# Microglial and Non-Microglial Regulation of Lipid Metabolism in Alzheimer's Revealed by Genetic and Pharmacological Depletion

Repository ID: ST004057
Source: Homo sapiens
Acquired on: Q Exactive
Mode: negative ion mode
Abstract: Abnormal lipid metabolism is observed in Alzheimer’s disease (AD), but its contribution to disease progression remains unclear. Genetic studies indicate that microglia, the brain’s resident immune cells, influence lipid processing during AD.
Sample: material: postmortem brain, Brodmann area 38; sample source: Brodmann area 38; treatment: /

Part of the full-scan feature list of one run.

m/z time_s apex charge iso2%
581.366 51 8.6e4 1 -
904.644 51 6.9e4 - -
882.504 55 6.6e4 - -
595.382 57 1.0e5 - -
786.559 57 9.4e4 - -
678.458 57 5.9e4 - -
836.530 59 4.0e6 - -
737.989 59 5.3e5 - -
790.530 59 5.2e5 - -
818.527 59 4.0e5 - -
890.629 59 2.6e5 - -
930.490 59 2.2e5 - -
949.520 59 1.9e5 - -
594.374 59 1.5e5 - -
822.555 59 1.3e5 - -
752.004 59 9.5e4 - -
593.868 59 9.2e4 - -
772.543 59 8.9e4 - -
772.520 59 8.5e4 - -
678.398 59 7.8e4 - -
975.913 59 7.4e4 - -
807.566 59 7.3e4 - -
580.358 59 7.1e4 - -
678.459 59 7.1e4 - -
854.574 59 6.3e4 - -
616.357 59 6.2e4 - -
905.650 59 5.9e4 - -
740.480 59 5.8e4 - -
750.493 60 2.7e5 - -
776.554 60 1.8e5 - -
747.974 60 1.5e5 - -
786.559 60 1.3e5 - -
659.544 60 1.1e5 - -
838.585 60 9.8e4 1 -
710.463 60 9.2e4 - -
946.484 60 6.6e4 - -
751.521 60 6.5e4 - -
809.930 60 6.2e4 - -
714.996 60 6.1e4 - -
792.524 60 6.1e4 - -
901.619 60 5.8e4 - -
770.499 61 6.1e4 - -
763.503 61 1.1e5 - -
775.928 61 8.4e4 - -
882.506 61 7.4e4 - -
902.596 61 6.6e4 - -
585.483 61 6.4e4 - -
629.541 62 1.0e5 - -
792.547 63 1.2e5 - -
780.524 63 7.2e4 - -
781.512 65 6.9e4 - -
904.645 65 8.1e4 - -
746.507 66 1.3e5 - -
766.563 66 5.9e4 1 -
888.615 66 1.4e6 - -
813.541 66 4.1e5 - -
767.535 66 2.7e5 - -
628.538 66 1.9e5 - -
794.563 66 1.8e5 - -
794.526 66 1.7e5 - -
802.532 66 1.6e5 - -
842.584 66 1.4e5 1 -
931.492 66 1.2e5 - -
766.509 66 1.2e5 - -
942.800 66 1.1e5 - -
801.540 66 1.1e5 - -
810.554 66 1.1e5 - -
734.966 66 1.1e5 - -
925.917 66 7.9e4 - -
779.535 66 7.8e4 - -
975.913 66 7.1e4 - -
900.513 66 7.1e4 - -
728.505 66 7.1e4 - -
787.561 66 7.0e4 - -
604.358 66 6.3e4 - -
737.487 67 5.4e5 - -
738.494 67 4.8e5 - -
726.997 67 3.2e5 - -
723.472 67 2.6e5 - -
712.480 67 2.6e5 - -
867.514 67 2.4e5 - -
892.611 67 2.4e5 - -
726.538 67 2.1e5 - -
761.487 67 1.4e5 - -
792.547 67 1.4e5 1 -
795.510 67 1.3e5 - -
933.645 67 1.3e5 - -
803.556 67 1.2e5 - -
701.506 67 1.1e5 - -
878.596 67 1.1e5 - -
618.373 67 9.1e4 - -
821.527 67 9.1e4 - -
678.398 67 9.0e4 - -
588.488 67 8.0e4 - -
752.554 67 7.8e4 - -
626.522 67 6.2e4 - -
780.524 67 1.1e5 - -
904.645 67 8.2e4 - -
594.876 69 9.4e4 - -
982.514 69 7.2e4 - -
